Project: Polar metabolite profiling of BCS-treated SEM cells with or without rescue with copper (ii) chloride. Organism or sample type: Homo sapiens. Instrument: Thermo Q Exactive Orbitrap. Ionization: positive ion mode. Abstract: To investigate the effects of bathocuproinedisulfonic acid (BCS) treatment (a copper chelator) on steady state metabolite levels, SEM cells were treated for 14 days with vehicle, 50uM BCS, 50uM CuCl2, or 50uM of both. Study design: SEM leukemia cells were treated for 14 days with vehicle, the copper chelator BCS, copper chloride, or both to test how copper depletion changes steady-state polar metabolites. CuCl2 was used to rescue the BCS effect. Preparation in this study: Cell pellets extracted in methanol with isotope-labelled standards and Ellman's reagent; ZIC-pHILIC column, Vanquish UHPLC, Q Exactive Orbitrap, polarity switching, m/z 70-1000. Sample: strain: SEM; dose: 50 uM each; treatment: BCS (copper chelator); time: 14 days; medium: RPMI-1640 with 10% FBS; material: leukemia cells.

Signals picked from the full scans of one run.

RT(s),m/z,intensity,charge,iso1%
203,254.175,7.0e4,-,-
205,599.056,5.9e5,1,26
205,204.123,3.6e5,-,-
205,662.018,3.4e5,1,29
205,199.108,2.4e5,-,-
205,895.848,2.3e5,-,-
205,484.900,2.1e5,-,-
205,240.086,1.1e5,-,-
205,926.819,9.2e4,-,-
205,330.008,8.7e4,-,-
205,102.091,8.5e4,-,-
205,450.973,8.2e4,-,-
205,189.123,8.0e4,-,-
206,225.039,3.5e5,-,-
206,912.842,2.9e5,1,41
206,882.866,2.1e5,-,-
206,144.065,2.0e5,-,-
206,131.027,1.3e5,-,-
206,187.108,1.3e5,-,-
206,459.992,1.2e5,-,-
206,97.101,1.1e5,-,-
206,219.174,1.0e5,-,-
206,124.039,1.0e5,-,-
206,284.294,8.2e4,-,-
206,253.179,7.2e4,-,-
206,327.077,6.9e4,-,-
206,151.021,6.5e4,-,-
208,153.066,3.6e5,-,-
208,911.848,2.8e5,-,-
208,896.843,2.6e5,1,32
208,211.140,2.0e5,-,-
208,900.854,1.8e5,-,-
208,139.087,1.8e5,-,-
208,481.940,1.5e5,-,-
208,120.066,1.4e5,-,-
208,172.054,1.3e5,-,-
208,216.196,1.1e5,-,-
208,524.958,1.1e5,-,-
208,502.004,9.9e4,-,-
208,185.103,8.7e4,-,-
208,72.044,7.1e4,-,-
209,239.175,4.0e5,-,-
209,207.074,3.7e5,-,-
209,219.097,2.2e5,-,-
209,461.358,1.9e5,-,-
209,97.652,1.9e5,-,-
209,121.040,1.8e5,-,-
209,315.070,1.7e5,-,-
209,347.144,1.7e5,-,-
209,134.081,1.6e5,-,-
209,448.231,1.5e5,-,-
209,223.071,1.5e5,-,-
209,121.076,1.4e5,-,-
209,250.988,1.3e5,-,-
209,549.953,9.6e4,-,-
209,610.179,8.0e4,-,-
209,171.048,7.1e4,-,-
209,143.107,7.0e4,-,-
211,111.055,6.9e5,-,-
211,894.846,5.6e5,-,-
211,469.906,1.8e5,-,-
211,254.084,1.7e5,-,-
211,193.002,1.2e5,-,-
211,537.192,7.7e4,-,-
211,457.302,7.0e4,-,-
212,905.889,4.6e5,1,37
212,186.076,3.7e5,-,-
212,139.050,2.6e5,-,-
212,169.061,1.5e5,-,-
212,326.105,1.3e5,-,-
212,434.333,1.2e5,-,-
212,255.170,1.2e5,-,-
212,301.088,1.1e5,-,-
212,475.987,1.0e5,-,-
212,116.107,8.3e4,-,-
214,164.143,2.7e5,-,-
214,245.065,2.1e5,-,-
214,186.089,2.0e5,-,-
214,185.085,1.8e5,-,-
214,120.068,1.5e5,-,-
214,125.107,1.4e5,-,-
214,269.065,1.4e5,-,-
214,204.086,1.2e5,-,-
214,135.080,1.0e5,-,-
214,119.085,8.7e4,-,-
214,302.243,8.2e4,-,-
214,241.082,7.4e4,-,-
214,242.211,7.4e4,-,-
215,131.034,6.9e5,-,-
215,270.315,6.6e5,1,21
215,523.955,5.5e5,-,-
215,474.009,3.0e5,-,-
215,383.216,2.1e5,-,-
215,116.071,2.1e5,-,-
215,134.060,2.0e5,-,-
215,267.084,1.7e5,-,-
215,97.102,1.7e5,-,-
215,313.175,1.6e5,-,-
215,422.976,1.5e5,-,-
215,362.156,1.4e5,-,-
215,311.179,1.3e5,-,-
215,259.092,1.3e5,-,-
215,149.117,1.3e5,-,-
215,235.007,1.1e5,-,-
215,80.049,1.1e5,-,-
215,350.156,1.1e5,-,-
215,113.023,1.0e5,-,-
215,161.107,8.2e4,-,-
216,169.049,5.2e5,-,-
216,213.087,4.3e5,-,-
216,428.950,3.1e5,-,-
216,502.243,2.4e5,-,-
216,251.082,2.3e5,-,-
216,188.092,1.5e5,-,-
216,132.065,1.3e5,-,-
216,481.940,1.3e5,-,-
216,154.044,1.3e5,-,-
216,525.952,1.3e5,-,-
216,286.098,1.2e5,-,-
216,290.269,1.1e5,-,-
216,240.142,1.0e5,-,-
216,354.335,9.0e4,-,-
216,243.097,8.7e4,-,-
216,163.148,7.9e4,-,-
216,173.132,7.8e4,-,-
218,95.060,3.5e5,-,-
218,150.055,3.2e5,-,-
218,146.117,2.3e5,-,-
218,172.116,2.0e5,-,-
218,385.048,1.7e5,-,-
218,150.076,1.4e5,-,-
218,365.205,1.1e5,-,-
218,375.091,1.1e5,-,-
218,207.017,1.0e5,-,-
218,91.054,9.8e4,-,-
218,354.151,8.2e4,-,-
218,782.562,8.0e4,-,-
219,168.065,6.9e5,-,-
219,283.078,2.3e5,-,-
219,214.071,1.7e5,-,-
219,266.066,1.3e5,-,-
219,815.692,1.0e5,-,-
219,522.251,9.7e4,-,-
221,172.170,9.7e4,-,-
222,381.019,4.6e5,1,23
222,194.084,1.1e5,-,-
222,125.096,9.5e4,-,-
222,454.924,9.2e4,-,-
222,109.076,8.0e4,-,-
222,293.174,7.7e4,-,-
222,279.179,7.4e4,-,-
222,272.185,7.3e4,-,-
224,487.004,6.9e5,1,23
224,216.086,2.9e5,-,-
224,195.076,2.8e5,-,-
224,81.045,2.4e5,-,-
224,226.074,2.0e5,-,-
224,450.972,1.6e5,-,-
224,174.076,1.6e5,-,-
224,202.071,1.2e5,-,-
224,230.175,9.4e4,-,-
224,197.092,8.8e4,-,-
225,111.493,2.6e5,-,-
225,506.255,1.4e5,-,-
225,270.115,1.2e5,-,-
225,441.432,1.1e5,-,-
225,450.592,1.1e5,-,-
225,447.050,1.1e5,-,-
225,252.105,1.0e5,-,-
225,354.082,1.0e5,-,-
225,330.336,8.0e4,-,-
225,354.227,7.4e4,-,-
225,413.940,6.8e4,-,-
225,113.060,6.2e4,-,-
227,125.071,7.5e5,-,-
227,231.097,3.0e5,-,-
227,345.080,1.3e5,-,-
227,137.096,8.4e4,-,-
227,144.102,7.7e4,-,-
227,548.228,7.0e4,-,-
227,130.123,6.4e4,-,-
228,445.926,2.4e5,-,-
228,442.911,1.1e5,-,-
228,327.077,1.1e5,-,-
228,185.117,8.4e4,-,-
230,484.253,1.0e5,-,-
230,230.066,7.9e4,-,-
231,445.935,4.6e5,-,-
231,242.284,1.1e5,-,-
231,136.076,9.2e4,-,-
231,171.101,8.5e4,-,-
231,413.021,7.0e4,-,-
231,775.595,6.1e4,-,-
233,79.021,1.1e5,-,-
233,90.546,8.5e4,-,-
233,172.141,7.8e4,-,-
233,372.318,7.2e4,-,-
233,196.126,6.6e4,-,-
234,234.091,1.1e5,-,-
234,493.980,8.9e4,-,-
